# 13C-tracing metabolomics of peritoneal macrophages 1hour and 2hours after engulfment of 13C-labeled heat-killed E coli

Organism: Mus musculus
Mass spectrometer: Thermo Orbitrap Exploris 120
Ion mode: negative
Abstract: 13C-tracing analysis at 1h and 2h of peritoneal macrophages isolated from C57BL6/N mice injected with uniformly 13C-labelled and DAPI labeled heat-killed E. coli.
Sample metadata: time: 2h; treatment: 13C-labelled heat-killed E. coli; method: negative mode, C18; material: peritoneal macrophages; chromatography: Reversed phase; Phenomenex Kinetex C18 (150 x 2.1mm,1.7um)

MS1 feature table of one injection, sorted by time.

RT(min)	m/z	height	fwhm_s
0.56	300.049	1.3e5	3
0.56	251.989	1.3e5	1
0.56	112.937	1.2e5	4
0.56	266.005	1.2e5	1
0.56	422.061	1.1e5	2
0.56	201.052	1.0e5	3
0.56	246.073	9.0e4	1
0.56	544.952	7.7e4	1
0.56	216.928	5.2e5	2
0.56	314.905	4.6e5	2
0.56	217.083	3.1e5	2
0.56	412.882	2.7e5	2
0.56	422.071	2.6e5	2
0.56	333.059	2.4e5	2
0.56	75.009	2.2e5	9
0.56	198.918	2.0e5	2
0.56	230.007	2.0e5	2
0.56	390.900	1.7e5	1
0.56	154.869	1.7e5	3
0.56	156.866	1.4e5	2
0.56	161.046	1.2e5	2
0.56	98.967	1.2e5	3
0.56	171.041	1.1e5	2
0.56	258.038	1.1e5	2
0.56	331.055	8.9e4	2
0.56	189.052	8.0e4	3
0.56	225.110	7.5e4	1
0.56	249.040	7.0e4	1
0.57	360.070	6.2e5	1
0.57	171.006	4.1e5	2
0.57	244.023	3.8e5	2
0.57	510.244	3.4e5	1
0.57	445.053	3.4e5	2
0.57	509.241	3.3e5	1
0.57	640.140	3.1e5	1
0.57	172.830	3.1e5	1
0.57	158.925	2.8e5	2
0.57	337.078	1.9e5	1
0.57	110.985	1.8e5	1
0.57	508.237	1.4e5	1
0.57	66.010	1.4e5	44
0.57	213.017	1.2e5	2
0.57	72.993	1.1e5	2
0.57	494.092	1.1e5	2
0.57	289.068	1.0e5	2
0.57	151.874	1.0e5	3
0.57	172.832	9.6e4	1
0.57	268.870	9.0e4	2
0.57	212.104	7.6e4	2
0.57	332.110	7.4e4	2
0.57	330.871	7.0e4	1
0.57	421.006	5.7e5	2
0.57	170.833	5.4e5	2
0.57	117.019	5.4e5	1
0.57	87.009	5.2e5	2
0.57	168.836	4.3e5	2
0.57	211.001	4.2e5	2
0.57	231.099	4.0e5	2
0.57	248.053	4.0e5	2
0.57	165.040	3.9e5	1
0.57	98.974	3.9e5	2
0.57	162.842	3.7e5	1
0.57	142.999	3.6e5	1
0.57	147.030	3.5e5	2
0.57	237.989	3.4e5	2
0.57	71.014	3.4e5	2
0.57	129.019	3.3e5	2
0.57	389.060	2.8e5	2
0.57	431.036	2.6e5	2
0.57	210.983	2.4e5	1
0.57	206.870	2.4e5	2
0.57	193.035	2.2e5	1
0.57	102.056	2.1e5	2
0.57	420.022	1.8e5	2
0.57	111.009	1.7e5	2
0.57	187.996	1.7e5	2
0.57	113.024	1.7e5	1
0.57	88.040	1.6e5	2
0.57	212.024	1.5e5	1
0.57	85.029	1.5e5	2
0.57	178.884	1.5e5	3
0.57	208.867	1.4e5	2
0.57	342.060	1.4e5	1
0.57	290.088	1.3e5	1
0.57	198.893	1.0e5	1
0.57	509.022	1.0e5	2
0.57	343.098	1.0e5	2
0.57	377.086	1.0e5	2
0.57	166.835	9.9e4	1
0.57	257.811	9.2e4	2
0.57	332.059	8.6e4	2
0.57	212.999	8.3e4	2
0.57	192.959	8.1e4	3
0.58	159.965	6.4e5	1
0.58	242.991	5.8e5	2
0.58	80.917	5.7e5	3
0.58	168.043	4.2e5	2
0.58	172.989	3.4e5	1
0.58	344.997	3.1e5	2
0.58	137.892	3.0e5	3
0.58	99.009	2.5e5	1
0.58	218.036	2.5e5	1
0.58	226.012	2.4e5	1
0.58	157.863	2.3e5	3
0.58	252.881	2.3e5	2
0.58	287.052	2.2e5	2
0.58	343.020	2.1e5	2
0.58	170.997	2.1e5	1
0.58	178.894	2.1e5	1
0.58	152.996	2.0e5	1
0.58	124.991	1.9e5	1
0.58	144.870	1.8e5	1
0.58	146.867	1.7e5	1
0.58	179.892	1.7e5	2
0.58	294.029	1.6e5	1
0.58	207.015	1.6e5	2
0.58	174.017	1.6e5	1
0.58	165.837	1.5e5	1
0.58	188.866	1.4e5	2
0.58	116.035	1.4e5	2
0.58	249.055	1.4e5	2
0.58	406.076	1.3e5	2
0.58	158.847	1.3e5	1
0.58	493.027	1.2e5	2
0.58	173.057	1.2e5	2
0.58	280.036	1.1e5	1
0.58	199.001	1.1e5	2
0.58	215.869	1.0e5	2
0.58	180.860	9.2e4	3
0.58	243.099	9.1e4	2
0.58	202.996	8.0e4	1
0.58	182.862	8.0e4	2
0.58	109.041	6.6e4	16
0.58	274.141	4.3e5	2
0.58	203.067	3.9e5	3
0.58	350.109	2.6e5	1
0.58	460.028	2.3e5	1
0.58	445.017	2.3e5	1
0.58	311.093	1.8e5	1
0.58	250.880	1.8e5	1
0.58	246.882	1.7e5	1
0.58	92.034	1.6e5	2
0.58	260.125	1.6e5	2
0.58	249.881	1.5e5	2
0.58	80.975	1.4e5	2
0.58	178.943	1.0e5	3
0.58	304.061	1.0e5	1
0.58	307.075	1.0e5	1
0.58	272.089	9.3e4	2
0.58	178.859	9.1e4	2
0.58	251.881	8.0e4	2
0.58	259.808	7.7e4	1
0.58	114.020	7.7e4	4
0.58	96.020	7.2e4	12
0.58	254.883	7.0e4	2
0.58	366.104	6.7e4	1
0.58	117.929	6.5e4	2
0.59	126.965	6.0e5	9
0.59	404.053	5.8e5	2
0.59	189.040	5.6e5	1
0.59	492.069	2.2e5	1
0.59	309.087	1.9e5	1
0.59	68.014	1.8e5	3
0.59	171.947	1.6e5	2
0.59	160.038	1.3e5	29
0.59	338.066	9.4e4	1
0.59	218.078	3.9e5	1
0.59	120.032	3.1e5	12
0.59	302.147	2.1e5	1
0.59	303.141	1.8e5	2
0.59	239.017	1.7e5	1
0.60	161.057	6.6e5	2
0.60	201.802	5.8e5	1
0.60	295.094	3.9e5	1
0.60	110.976	2.9e5	1
0.60	259.105	2.3e5	1
0.60	188.068	1.3e5	1
0.60	80.002	1.2e5	34
0.60	160.062	8.9e4	2
0.60	246.110	6.2e5	1
0.60	166.018	5.2e5	1
0.60	219.099	4.9e5	1
0.60	214.049	3.7e5	1
0.60	273.120	3.1e5	1
0.60	221.984	2.7e5	1
0.60	193.816	2.6e5	1
0.60	172.038	2.4e5	1
0.60	304.034	2.0e5	1
0.60	133.992	1.8e5	1
0.61	154.928	6.5e5	1
0.61	183.963	6.2e5	1
0.61	74.025	6.1e5	2
0.61	203.020	5.9e5	1
0.61	189.088	4.7e5	1
0.61	102.957	4.3e5	1
0.61	150.079	4.2e5	1
0.61	159.078	3.4e5	1
0.61	126.003	3.4e5	1
0.61	328.059	3.2e5	2
0.61	156.925	3.1e5	1
0.61	259.130	2.3e5	1
0.61	76.031	2.2e5	1
0.61	91.050	2.2e5	2
0.61	189.005	1.8e5	1
0.61	107.045	1.8e5	1
0.61	302.101	1.7e5	1
0.61	232.130	1.7e5	1
0.61	202.120	1.6e5	1
0.61	242.080	1.5e5	1
0.61	125.011	1.5e5	1
0.61	130.051	1.4e5	1
0.61	152.885	9.8e4	1
0.61	72.009	8.7e4	1
0.61	295.050	5.4e5	1
0.61	161.994	2.8e5	1
0.61	122.064	2.1e5	1
0.61	216.135	1.8e5	1
0.61	241.092	1.7e5	6
0.61	246.146	1.3e5	2
0.61	151.118	9.6e4	6
0.61	186.038	6.6e5	2
0.61	164.957	5.8e5	3
0.61	213.049	5.7e5	2
0.61	101.024	5.1e5	4
0.61	206.010	4.2e5	1
0.61	161.046	4.0e5	1
0.61	156.028	3.8e5	2
0.61	143.035	3.5e5	1
0.61	172.023	2.7e5	2
0.61	227.065	2.6e5	2
0.61	157.012	2.2e5	2
0.61	244.898	1.8e5	1
0.61	185.076	1.5e5	2
0.61	341.985	1.4e5	1
0.61	356.001	1.4e5	1
0.61	98.025	1.3e5	10
0.61	142.012	1.2e5	2
0.61	363.039	1.1e5	2
0.61	190.052	1.1e5	1
0.61	203.057	1.1e5	1
0.61	199.034	1.0e5	2
0.61	273.998	9.3e4	2
0.61	388.922	9.2e4	4
0.61	310.906	8.9e4	2
0.61	85.004	8.5e4	4
0.61	324.922	8.4e4	2
0.61	312.885	7.5e4	2
0.61	288.014	7.3e4	1
0.61	336.029	7.1e4	2
0.61	377.055	6.7e4	2
0.62	334.951	5.0e5	2
0.62	266.963	4.5e5	2
0.62	118.970	4.5e5	2
0.62	119.035	3.9e5	3
0.62	362.982	3.6e5	2
0.62	252.947	3.4e5	2
0.62	416.954	3.4e5	2
0.62	200.054	3.1e5	2
0.62	254.926	3.0e5	6
0.62	282.958	2.7e5	2
0.62	170.043	2.7e5	2
0.62	320.935	2.3e5	3
0.62	350.963	2.2e5	1
0.62	260.976	2.2e5	2
0.62	469.085	1.8e5	1
0.62	401.098	1.8e5	2
0.62	364.961	1.7e5	2
0.62	268.960	1.6e5	2
0.62	238.932	1.6e5	3
0.62	418.933	1.6e5	2
0.62	254.944	1.3e5	2
0.62	177.971	1.3e5	1
0.62	500.954	1.1e5	2
0.62	149.046	1.1e5	1
0.62	446.964	1.0e5	1
0.62	198.975	1.0e5	2
0.62	219.106	9.7e4	5
0.62	388.021	9.5e4	2
0.62	170.944	9.0e4	3
0.62	402.037	7.8e4	5
0.62	306.018	7.5e4	2
0.62	619.020	6.6e5	1
0.62	120.012	6.4e5	1
0.62	188.000	6.0e5	1
0.62	348.966	5.8e5	2
0.62	551.032	5.3e5	1
0.62	576.973	5.2e5	1
0.62	180.973	5.0e5	6
0.62	248.960	4.8e5	6
0.62	687.007	4.3e5	1
0.62	672.992	4.1e5	1
0.62	430.969	3.9e5	2
0.62	268.942	3.6e5	3
0.62	280.979	3.4e5	2
0.62	658.976	3.2e5	1
0.62	202.016	3.1e5	1
0.62	512.972	3.0e5	1
0.62	701.023	2.8e5	1
0.62	198.050	2.7e5	1
0.62	633.035	2.7e5	1
0.62	498.957	2.6e5	1
0.62	484.941	2.5e5	1
0.62	350.945	2.5e5	2
0.62	580.960	2.5e5	1
0.62	171.027	2.5e5	2
0.62	444.985	2.2e5	1
0.62	398.951	2.2e5	2
0.62	130.062	2.2e5	1
0.62	227.101	2.1e5	2
0.62	402.938	2.1e5	2
0.62	566.944	1.9e5	1
0.62	336.930	1.9e5	4
0.62	644.960	1.8e5	1
0.62	432.948	1.8e5	2
0.62	754.995	1.7e5	1
0.62	336.948	1.6e5	2
0.62	212.065	1.5e5	1
0.62	480.991	1.5e5	2
0.62	236.065	1.4e5	1
0.62	628.965	1.4e5	1
0.62	306.919	1.3e5	2
0.62	648.947	1.3e5	1
0.62	552.928	1.3e5	2
0.62	418.950	1.3e5	1
0.62	470.925	1.3e5	2
0.62	184.960	1.2e5	2
0.62	526.988	1.1e5	2
0.62	404.935	1.1e5	1
0.62	634.932	1.1e5	1
0.62	478.975	9.7e4	2
0.62	500.936	8.8e4	2
0.62	630.944	8.6e4	2
0.62	284.123	8.5e4	1
0.62	548.942	8.2e4	5
0.62	756.953	8.2e4	1
0.62	514.951	8.0e4	2
0.62	642.981	7.8e4	1
0.62	672.908	7.8e4	2
0.62	696.953	7.7e4	2
0.62	438.004	7.6e4	2
0.62	792.971	7.5e4	1
0.62	255.109	7.2e4	2
0.62	277.969	7.0e4	1
0.62	124.002	6.9e4	2
0.62	185.043	6.8e4	3
0.62	284.916	6.7e4	4
0.63	154.062	6.4e5	2
0.63	306.981	6.1e5	2
0.63	494.970	5.8e5	2
0.63	374.969	5.6e5	2
0.63	470.988	5.5e5	1
0.63	538.975	5.1e5	1
0.63	403.000	5.1e5	1
0.63	456.972	4.8e5	2
0.63	552.991	4.6e5	1
0.63	320.997	4.1e5	2
0.63	442.956	3.7e5	2
0.63	485.003	3.5e5	1
0.63	331.000	3.4e5	6
0.63	524.959	3.4e5	1
0.63	620.978	3.4e5	1
0.63	606.962	2.9e5	1
0.63	634.994	2.6e5	1
0.63	222.050	2.4e5	2
0.63	480.954	2.3e5	2
0.63	160.082	2.1e5	2
0.63	702.981	2.1e5	1
0.63	688.965	2.0e5	1
0.63	510.944	2.0e5	2
0.63	316.948	1.9e5	2
0.63	562.957	1.8e5	2
0.63	592.947	1.8e5	2
0.63	567.006	1.7e5	1
0.63	546.962	1.7e5	2
0.63	560.978	1.5e5	2
0.63	432.927	1.4e5	1
0.63	514.931	1.4e5	1
0.63	428.941	1.4e5	2
0.63	674.949	1.2e5	1
0.63	446.943	1.2e5	2
0.63	363.076	1.1e5	2
0.63	282.976	1.1e5	2
0.63	495.006	1.0e5	2
0.63	614.950	1.0e5	2
0.63	322.932	9.7e4	2
0.63	578.931	8.9e4	3
0.63	740.979	8.7e4	1
0.63	414.961	8.5e4	5
0.63	682.937	7.9e4	1
0.63	295.089	7.5e4	2
0.63	486.938	7.2e4	2
0.63	418.912	7.0e4	2
0.63	764.939	6.5e4	1
0.63	156.991	5.6e5	5
0.63	213.086	4.8e5	5
0.63	182.043	4.7e5	1
0.63	173.104	4.4e5	5
0.63	196.059	3.6e5	1
0.63	142.975	3.6e5	6
0.63	360.953	3.3e5	2
